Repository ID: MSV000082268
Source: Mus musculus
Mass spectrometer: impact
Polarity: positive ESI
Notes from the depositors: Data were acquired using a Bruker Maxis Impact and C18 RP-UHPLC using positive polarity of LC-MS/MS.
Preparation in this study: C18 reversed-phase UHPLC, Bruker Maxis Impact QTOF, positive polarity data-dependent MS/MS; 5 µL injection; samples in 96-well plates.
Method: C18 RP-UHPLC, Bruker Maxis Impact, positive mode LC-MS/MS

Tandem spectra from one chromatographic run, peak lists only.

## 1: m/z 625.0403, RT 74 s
477.9884 | 44; 540.0054 | 107; 558.0150 | 41; 622.0292 | 999; 623.0320 | 175

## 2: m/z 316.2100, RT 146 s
81.0691 | 118; 84.0804 | 63; 95.0830 | 43; 102.0896 | 999; 115.0354 | 220; 123.1138 | 367; 128.1052 | 103; 149.0581 | 53; 184.1684 | 42; 316.2083 | 230

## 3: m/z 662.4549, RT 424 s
115.9565 | 54; 662.4529 | 999

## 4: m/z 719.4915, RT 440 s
719.4929 | 999

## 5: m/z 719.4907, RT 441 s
719.4917 | 999

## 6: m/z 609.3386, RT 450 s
607.3922 | 36; 609.3391 | 999

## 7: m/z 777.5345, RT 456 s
777.4545 | 49; 777.5351 | 999

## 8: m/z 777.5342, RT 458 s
777.5352 | 999

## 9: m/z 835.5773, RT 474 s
835.5761 | 999

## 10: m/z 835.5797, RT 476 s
115.9575 | 26; 835.5760 | 999

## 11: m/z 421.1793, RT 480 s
120.9123 | 83; 134.9279 | 125; 146.9741 | 81; 164.9818 | 240; 178.9584 | 88; 182.9482 | 999; 184.9474 | 361; 200.9548 | 115; 313.2729 | 95; 354.2051 | 119

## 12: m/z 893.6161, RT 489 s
893.6185 | 999

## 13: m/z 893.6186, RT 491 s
99.0790 | 17; 893.6209 | 999

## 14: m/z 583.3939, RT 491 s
558.0217 | 41; 583.3911 | 999

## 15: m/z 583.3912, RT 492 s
583.2939 | 38; 583.3924 | 999

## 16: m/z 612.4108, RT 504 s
609.3397 | 156; 610.3470 | 58; 612.4144 | 999

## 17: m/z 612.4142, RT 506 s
312.1680 | 69; 329.1710 | 124; 330.1831 | 71; 609.3403 | 499; 609.4033 | 105; 610.3400 | 285; 610.3982 | 50; 612.4126 | 999

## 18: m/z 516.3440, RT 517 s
515.3875 | 96; 516.3441 | 999

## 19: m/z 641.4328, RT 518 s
641.4344 | 999

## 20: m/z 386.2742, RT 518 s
146.9715 | 307; 164.9816 | 991; 178.9608 | 378; 335.1635 | 168; 337.1811 | 281; 339.1951 | 621; 341.3037 | 188; 355.1924 | 279; 357.2069 | 999; 375.2181 | 455

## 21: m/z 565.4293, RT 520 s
164.9830 | 186; 339.1968 | 286; 341.3039 | 657; 342.3092 | 156; 357.2065 | 622; 375.2180 | 383; 413.2315 | 197; 431.2429 | 999; 432.2505 | 310; 433.2466 | 255

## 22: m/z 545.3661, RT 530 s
545.3658 | 999

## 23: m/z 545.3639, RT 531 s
157.1194 | 30; 524.3409 | 41; 545.3624 | 999

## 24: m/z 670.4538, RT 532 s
117.0908 | 62; 311.2906 | 38; 670.4560 | 999

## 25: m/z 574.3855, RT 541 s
574.3874 | 999

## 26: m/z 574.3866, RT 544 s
80.9462 | 16; 574.3856 | 999

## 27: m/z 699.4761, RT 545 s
355.3008 | 51; 384.3246 | 192; 385.3326 | 36; 401.3497 | 109; 402.3566 | 48; 665.5994 | 102; 699.4765 | 999

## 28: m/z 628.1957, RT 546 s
223.0602 | 464; 225.0408 | 207; 281.0504 | 237; 285.0063 | 229; 299.0610 | 370; 355.0682 | 999; 356.0707 | 320; 357.0652 | 260; 359.0267 | 227; 371.0984 | 214

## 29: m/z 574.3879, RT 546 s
574.3867 | 999; 574.8849 | 683

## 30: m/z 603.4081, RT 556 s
157.1196 | 13; 603.4087 | 999

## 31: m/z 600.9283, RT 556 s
157.1214 | 999; 582.3876 | 872

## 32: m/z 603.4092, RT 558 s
603.4066 | 999; 603.9092 | 622

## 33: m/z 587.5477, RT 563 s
558.0127 | 27; 587.5483 | 999

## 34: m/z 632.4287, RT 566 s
632.4291 | 999

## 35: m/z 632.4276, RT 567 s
157.1201 | 11; 611.4044 | 11; 611.9055 | 10; 632.4294 | 999

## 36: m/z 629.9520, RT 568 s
157.1187 | 919; 611.9086 | 999

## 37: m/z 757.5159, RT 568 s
757.5179 | 999

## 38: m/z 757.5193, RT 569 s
756.4984 | 28; 757.5176 | 999

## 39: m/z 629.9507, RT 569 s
157.1190 | 999; 611.4071 | 549; 627.6419 | 483

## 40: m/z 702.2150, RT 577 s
223.0607 | 425; 285.0070 | 232; 299.0601 | 324; 341.0165 | 210; 355.0680 | 999; 356.0675 | 384; 357.0689 | 232; 359.0276 | 402; 371.1007 | 229; 429.0876 | 224

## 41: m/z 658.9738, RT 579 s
80.9462 | 392; 157.1201 | 999

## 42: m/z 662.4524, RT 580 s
495.2670 | 22; 640.4316 | 28; 640.9211 | 49; 662.4550 | 999

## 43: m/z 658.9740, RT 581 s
157.1162 | 867; 429.2893 | 999; 640.9345 | 942

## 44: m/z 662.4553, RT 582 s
661.4496 | 999; 661.9495 | 658; 662.4536 | 301

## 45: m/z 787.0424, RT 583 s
175.1289 | 54; 787.0406 | 999

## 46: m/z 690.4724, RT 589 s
157.1184 | 25; 690.4713 | 999

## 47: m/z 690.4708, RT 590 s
157.1129 | 14; 439.3134 | 12; 675.5991 | 15; 690.4705 | 999

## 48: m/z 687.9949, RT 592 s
157.1213 | 999

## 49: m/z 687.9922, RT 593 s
157.1177 | 999; 177.1184 | 636; 669.4542 | 651

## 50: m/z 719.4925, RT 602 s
719.4926 | 999; 719.9040 | 28; 719.9915 | 831

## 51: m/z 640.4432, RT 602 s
639.4269 | 57; 640.4442 | 999

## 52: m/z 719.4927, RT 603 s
718.9901 | 14; 719.4919 | 999; 719.9924 | 798

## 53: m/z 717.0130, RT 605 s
157.1203 | 999

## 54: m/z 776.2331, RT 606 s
223.0596 | 344; 281.0491 | 232; 299.0595 | 335; 341.0161 | 171; 355.0684 | 999; 356.0676 | 332; 357.0656 | 198; 359.0253 | 254; 371.0980 | 276; 429.0891 | 233

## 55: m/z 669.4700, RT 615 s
668.1110 | 44; 669.4675 | 999; 669.9683 | 671
